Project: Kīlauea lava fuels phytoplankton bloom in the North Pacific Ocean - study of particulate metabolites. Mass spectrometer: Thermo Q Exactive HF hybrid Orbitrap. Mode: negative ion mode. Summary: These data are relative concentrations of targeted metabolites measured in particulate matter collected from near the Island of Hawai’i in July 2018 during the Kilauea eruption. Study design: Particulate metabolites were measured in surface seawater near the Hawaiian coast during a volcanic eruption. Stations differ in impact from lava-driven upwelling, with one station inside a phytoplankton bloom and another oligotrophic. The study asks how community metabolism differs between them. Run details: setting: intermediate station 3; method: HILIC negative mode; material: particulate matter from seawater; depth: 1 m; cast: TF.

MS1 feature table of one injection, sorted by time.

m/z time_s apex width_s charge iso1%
164.0347 47 9.5e4 14 - -
233.1546 47 7.7e4 4 - -
227.8333 48 1.4e5 10 - -
148.1124 48 1.1e5 15 - -
60.9750 49 1.6e5 9 - -
283.6291 49 1.4e5 18 - -
211.2825 49 1.2e5 17 - -
203.8686 49 6.0e4 16 - -
92.0495 51 2.4e5 17 - -
89.0233 51 1.0e5 36 - -
426.8393 51 7.1e4 9 - -
61.0359 52 1.8e5 34 - -
227.8297 54 1.5e5 7 - -
96.0080 56 6.4e4 4 - -
60.8696 57 3.9e5 6 - -
212.8718 57 1.2e5 14 - -
68.0129 57 1.1e5 7 - -
82.0287 57 8.5e4 8 - -
60.9475 58 1.9e5 34 - -
132.8670 58 9.2e4 8 - -
96.9837 58 7.6e4 13 - -
233.1545 63 8.2e4 15 - -
129.0912 64 7.9e4 11 - -
109.0397 65 3.0e5 5 - -
91.0290 65 1.7e5 5 - -
227.8255 65 1.4e5 15 - -
238.1088 67 7.5e4 8 - -
60.9672 68 2.6e5 8 - -
132.0557 68 2.0e5 7 - -
84.0079 68 1.2e5 49 - -
155.9462 69 9.9e4 29 - -
78.9657 69 9.9e4 10 - -
292.8918 69 8.7e4 7 - -
208.9342 69 8.0e4 26 - -
89.0232 69 7.9e4 14 - -
117.0910 69 7.5e4 19 - -
174.9541 70 1.0e5 20 - -
167.0535 71 7.6e4 19 - -
60.9747 72 1.3e5 17 - -
79.9562 72 8.0e4 16 - -
156.9431 72 6.7e4 5 - -
235.9538 72 6.6e4 7 - -
61.0269 73 2.5e5 21 - -
273.0767 73 6.1e4 7 - -
132.8670 74 7.8e4 7 - -
227.8203 76 1.4e5 14 - -
160.8920 76 9.9e4 21 - -
87.0076 76 8.8e4 25 - -
105.9349 76 8.8e4 23 - -
137.0268 76 8.6e4 9 - -
72.9919 77 1.4e5 29 - -
272.0189 77 6.6e4 6 - -
86.0236 77 9.6e4 13 - -
250.1451 77 7.2e4 7 - -
562.8752 78 9.4e4 8 - -
96.9838 78 7.0e4 10 - -
61.1146 79 3.9e5 10 - -
88.0029 79 8.3e4 11 - -
355.0986 80 9.3e4 40 - -
325.1849 80 7.6e4 10 - -
292.8917 81 8.0e4 7 - -
61.0080 82 1.3e5 20 - -
164.0346 82 8.8e4 24 - -
156.9432 82 5.8e4 6 - -
125.8990 83 1.0e5 52 - -
173.9569 84 1.1e5 40 - -
128.0344 85 4.6e4 9 - -
232.9247 88 1.1e5 84 - -
250.1452 88 1.0e5 13 - -
399.0316 89 1.8e5 5 - -
311.1692 89 1.2e5 9 - -
265.1482 90 3.5e5 6 - -
263.1326 90 2.8e5 5 - -
317.1399 90 2.5e5 6 - -
107.0352 90 1.5e5 9 - -
366.0358 90 1.0e5 95 - -
212.8720 90 7.8e4 23 - -
115.0390 90 7.7e4 10 - -
255.0466 91 1.4e5 5 - -
305.0825 91 9.0e4 8 - -
211.2823 91 7.1e4 20 - -
61.0358 92 1.6e5 7 - -
165.0402 92 1.3e5 7 - -
279.1275 92 1.3e5 4 - -
86.0236 93 8.1e4 8 - -
132.8670 93 6.6e4 7 - -
187.0609 93 5.2e4 7 - -
322.9421 93 1.6e5 4 - -
60.9776 93 9.1e4 7 - -
239.1131 93 6.7e4 7 - -
239.1291 94 3.6e5 4 - -
195.1387 94 1.8e5 4 - -
194.0615 95 2.4e5 6 - -
277.1450 95 2.2e5 7 - -
61.0269 95 1.8e5 19 - -
236.0961 95 1.6e5 4 - -
247.1704 95 1.3e5 4 - -
279.1605 95 1.3e5 7 - -
400.8529 95 8.8e4 5 - -
277.1811 96 3.4e5 6 - -
227.2014 96 1.7e5 17 - -
267.1971 96 1.4e5 5 - -
307.1563 96 8.9e4 9 - -
227.8160 97 1.4e5 26 - -
236.1055 97 1.3e5 6 - -
338.2398 97 1.1e5 5 - -
239.0597 97 7.0e4 14 - -
207.1390 97 5.9e4 7 - -
61.0018 98 3.3e5 8 - -
333.2078 98 2.5e5 10 - -
347.1998 98 1.7e5 6 - -
331.1922 98 1.4e5 7 - -
152.0345 98 9.5e4 39 - -
163.0610 98 9.3e4 6 - -
61.1146 99 3.5e5 6 - -
214.0809 99 3.1e5 28 - -
229.1444 99 1.5e5 4 - -
249.1498 99 1.4e5 7 - -
347.1869 99 1.1e5 11 - -
239.8711 99 8.1e4 14 - -
241.1810 100 1.6e5 7 - -
307.1919 100 8.0e4 6 - -
201.1492 100 7.1e4 7 - -
338.9102 100 7.0e4 6 - -
185.1542 101 2.6e5 5 - -
463.1045 101 1.7e5 7 - -
337.2389 101 1.5e5 7 - -
117.0183 101 1.4e5 14 - -
253.1809 101 1.0e5 7 - -
562.8754 101 9.3e4 18 - -
283.1920 101 8.7e4 11 - -
242.8732 101 8.7e4 10 - -
115.0391 101 7.7e4 6 - -
247.1342 102 2.1e5 5 - -
162.9817 102 1.5e5 4 - -
78.9657 102 1.1e5 102 - -
60.9742 102 1.0e5 13 - -
354.2342 102 1.0e5 11 - -
162.8927 102 6.6e4 10 - -
187.1336 103 1.6e5 7 - -
169.1228 103 1.0e5 11 - -
87.0076 103 9.3e4 27 - -
174.9540 103 7.1e4 9 - -
253.1449 104 3.4e5 6 - -
209.1545 104 2.7e5 6 - -
61.0092 104 1.3e5 43 - -
216.0746 104 1.2e5 7 - -
311.1696 104 1.1e5 17 - -
325.1666 104 1.1e5 12 - -
265.1479 104 8.3e4 7 - -
426.8393 104 6.3e4 7 - -
61.1146 105 3.8e5 10 - -
209.0948 105 3.4e5 5 - -
249.0323 105 2.9e5 4 - -
285.2077 105 1.5e5 7 - -
243.1965 105 1.3e5 5 - -
88.0029 105 7.2e4 11 - -
165.0402 106 1.4e5 6 - -
197.1543 106 5.3e4 4 - -
173.1177 107 3.2e5 5 - -
60.9474 107 1.7e5 23 - -
349.2028 107 1.4e5 9 - -
60.9752 107 1.0e5 18 - -
105.9349 107 8.9e4 12 - -
309.2078 107 7.8e4 7 - -
327.2182 107 6.5e4 9 - -
211.1336 107 6.3e4 11 - -
89.0417 108 2.3e5 6 - -
60.9571 108 1.7e5 9 - -
237.1135 108 1.3e5 6 - -
213.1495 108 1.1e5 7 - -
89.0233 108 8.6e4 16 - -
199.1337 109 1.5e5 7 - -
132.8669 109 7.7e4 14 - -
82.9530 109 7.6e4 12 - -
329.2339 110 3.5e5 9 1 21
279.1241 110 1.3e5 8 - -
239.8714 110 9.1e4 22 - -
79.9562 110 8.3e4 31 - -
206.1630 110 5.1e4 9 - -
61.0269 110 1.7e5 25 - -
177.0915 110 1.7e5 6 - -
305.0825 110 1.2e5 9 - -
256.0862 110 1.1e5 34 - -
473.2834 112 1.3e5 150 - -
96.9837 112 9.8e4 33 - -
346.8721 112 7.5e4 29 - -
283.1556 112 1.6e5 8 - -
155.9462 113 6.3e4 10 - -
61.0018 114 3.8e5 6 - -
183.1022 114 3.0e5 6 - -
215.1652 114 1.8e5 5 - -
277.9101 114 1.8e5 6 - -
159.1020 114 1.7e5 5 - -
139.1120 114 1.6e5 4 - -
213.0227 114 1.6e5 4 - -
165.0186 115 1.3e5 18 - -
72.9919 116 1.3e5 33 - -
355.0986 116 1.1e5 30 - -
315.1455 116 1.1e5 17 - -
